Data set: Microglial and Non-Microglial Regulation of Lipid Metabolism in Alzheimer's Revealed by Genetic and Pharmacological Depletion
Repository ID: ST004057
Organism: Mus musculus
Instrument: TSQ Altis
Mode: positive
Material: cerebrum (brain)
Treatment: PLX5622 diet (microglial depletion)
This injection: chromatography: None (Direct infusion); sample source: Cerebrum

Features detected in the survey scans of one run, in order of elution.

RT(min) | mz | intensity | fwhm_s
0.05 | 594.4 | 1.2e5 | 6
0.06 | 557.8 | 3.2e5 | 7
0.06 | 611.7 | 2.5e5 | 8
0.06 | 526.6 | 2.2e5 | 3
0.06 | 555.5 | 1.6e5 | 6
0.07 | 575.7 | 1.9e6 | 4
0.07 | 621.3 | 4.9e5 | 6
0.07 | 503.3 | 3.6e5 | 4
0.07 | 513.1 | 3.4e5 | 4
0.07 | 560.5 | 3.2e5 | 7
0.07 | 591.8 | 2.6e5 | 11
0.07 | 663.0 | 1.8e5 | 7
0.07 | 588.4 | 1.1e5 | 12
0.07 | 665.9 | 8.5e4 | 6
0.09 | 604.7 | 2.0e5 | 10
0.09 | 742.1 | 7.9e4 | 6
0.10 | 614.4 | 1.3e6 | 7
0.10 | 624.6 | 2.3e5 | 5
0.10 | 669.8 | 1.9e5 | 5
0.10 | 525.9 | 1.8e5 | 7
0.10 | 501.6 | 1.2e5 | 5
0.11 | 585.8 | 7.9e5 | 6
0.11 | 592.4 | 2.9e5 | 7
0.11 | 694.1 | 8.7e4 | 7
0.11 | 798.4 | 5.8e4 | 8
0.11 | 768.0 | 3.8e4 | 4
0.12 | 504.6 | 6.6e5 | 7
0.12 | 599.0 | 3.7e5 | 4
0.12 | 496.0 | 3.4e5 | 3
0.12 | 635.1 | 2.1e5 | 6
0.12 | 560.2 | 1.6e5 | 5
0.12 | 552.9 | 1.4e5 | 7
0.12 | 700.8 | 5.3e4 | 13
0.14 | 504.0 | 1.4e5 | 5
0.14 | 631.1 | 1.3e5 | 9
0.14 | 657.7 | 1.2e5 | 3
0.14 | 642.7 | 9.8e4 | 6
0.14 | 673.8 | 7.0e4 | 4
0.14 | 688.0 | 6.4e4 | 11
0.14 | 751.4 | 5.6e4 | 6
